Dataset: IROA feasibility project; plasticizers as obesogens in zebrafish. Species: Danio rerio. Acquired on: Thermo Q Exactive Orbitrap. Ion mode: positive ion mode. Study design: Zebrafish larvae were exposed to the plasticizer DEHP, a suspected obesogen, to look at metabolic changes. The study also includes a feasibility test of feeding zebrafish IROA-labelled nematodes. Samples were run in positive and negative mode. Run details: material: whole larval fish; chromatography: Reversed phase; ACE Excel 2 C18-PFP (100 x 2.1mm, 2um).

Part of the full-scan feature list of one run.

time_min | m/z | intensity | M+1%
8.45 | 297.130 | 5.4e4 | -
8.45 | 236.130 | 1.2e5 | -
8.45 | 90.505 | 8.8e4 | -
8.45 | 353.155 | 5.5e4 | 23
8.46 | 207.158 | 7.9e4 | 13
8.46 | 341.157 | 4.3e4 | -
8.46 | 171.089 | 3.7e4 | -
8.47 | 89.507 | 2.1e5 | -
8.47 | 179.109 | 2.0e5 | 5
8.47 | 109.101 | 8.3e4 | -
8.47 | 83.517 | 7.0e4 | -
8.47 | 70.514 | 5.3e4 | -
8.47 | 169.076 | 3.8e4 | -
8.48 | 334.221 | 4.5e4 | -
8.48 | 169.086 | 1.9e5 | 11
8.48 | 357.235 | 4.5e4 | 35
8.49 | 90.521 | 9.2e4 | -
8.49 | 367.172 | 4.1e4 | -
8.49 | 387.198 | 4.0e4 | -
8.50 | 229.141 | 7.7e4 | -
8.50 | 217.997 | 4.2e4 | -
8.51 | 138.514 | 3.1e5 | -
8.51 | 126.505 | 1.7e5 | -
8.51 | 121.019 | 5.4e4 | -
8.51 | 104.523 | 4.8e4 | -
8.51 | 221.999 | 4.2e4 | -
8.51 | 257.008 | 1.7e5 | -
8.51 | 228.990 | 1.5e5 | -
8.51 | 459.255 | 1.3e5 | 26
8.51 | 385.219 | 1.2e5 | 20
8.51 | 117.500 | 1.1e5 | -
8.51 | 141.532 | 1.1e5 | -
8.51 | 318.049 | 1.1e5 | -
8.51 | 136.531 | 9.8e4 | -
8.51 | 140.010 | 8.6e4 | -
8.51 | 231.028 | 8.0e4 | -
8.51 | 129.509 | 7.6e4 | -
8.51 | 108.494 | 6.5e4 | -
8.51 | 511.151 | 5.7e4 | -
8.51 | 527.112 | 5.2e4 | -
8.51 | 329.042 | 5.0e4 | -
8.51 | 114.018 | 4.9e4 | -
8.51 | 113.528 | 3.9e4 | -
8.51 | 147.018 | 3.1e5 | -
8.51 | 305.030 | 2.2e5 | 12
8.51 | 505.132 | 2.1e5 | 23
8.51 | 153.018 | 1.9e5 | -
8.51 | 130.024 | 1.8e5 | -
8.51 | 190.002 | 1.5e5 | -
8.51 | 405.081 | 1.4e5 | 20
8.51 | 125.023 | 1.3e5 | -
8.51 | 489.170 | 1.3e5 | 23
8.51 | 285.521 | 1.3e5 | 22
8.51 | 135.042 | 1.1e5 | -
8.51 | 170.034 | 1.0e5 | -
8.51 | 107.013 | 8.9e4 | -
8.51 | 254.044 | 8.6e4 | -
8.51 | 272.053 | 8.4e4 | -
8.51 | 278.060 | 8.4e4 | -
8.51 | 70.028 | 6.1e4 | -
8.51 | 276.951 | 5.2e4 | -
8.51 | 103.050 | 5.2e4 | -
8.51 | 157.061 | 4.7e4 | -
8.51 | 148.039 | 4.5e4 | -
8.51 | 354.095 | 4.3e4 | -
8.51 | 243.123 | 3.9e4 | -
8.51 | 233.992 | 3.9e4 | -
8.52 | 158.526 | 1.4e5 | -
8.52 | 143.106 | 7.5e4 | -
8.52 | 201.050 | 5.6e4 | -
8.52 | 260.149 | 5.4e4 | -
8.52 | 128.028 | 5.1e4 | -
8.52 | 135.510 | 4.5e4 | -
8.52 | 331.079 | 4.5e4 | -
8.52 | 201.112 | 3.9e4 | -
8.52 | 278.159 | 1.6e5 | -
8.52 | 253.104 | 5.9e4 | -
8.52 | 292.174 | 5.7e4 | -
8.52 | 125.096 | 5.7e4 | -
8.52 | 353.156 | 5.3e4 | -
8.52 | 306.190 | 2.0e5 | 17
8.52 | 115.075 | 1.5e5 | -
8.52 | 90.506 | 7.3e4 | -
8.52 | 181.084 | 4.2e4 | -
8.52 | 108.536 | 4.2e4 | -
8.52 | 169.049 | 3.9e4 | -
8.53 | 329.156 | 8.7e4 | -
8.54 | 101.060 | 5.9e4 | -
8.54 | 211.095 | 4.4e4 | -
8.54 | 89.507 | 1.7e5 | -
8.54 | 299.089 | 7.0e4 | 15
8.54 | 269.135 | 6.2e4 | -
8.54 | 143.070 | 3.7e4 | -
8.54 | 97.065 | 3.6e4 | -
8.54 | 345.152 | 3.6e4 | -
8.55 | 285.130 | 1.3e5 | 16
8.55 | 363.237 | 4.3e4 | -
8.55 | 89.507 | 2.0e5 | -
8.55 | 111.522 | 6.8e4 | -
8.55 | 90.506 | 6.4e4 | -
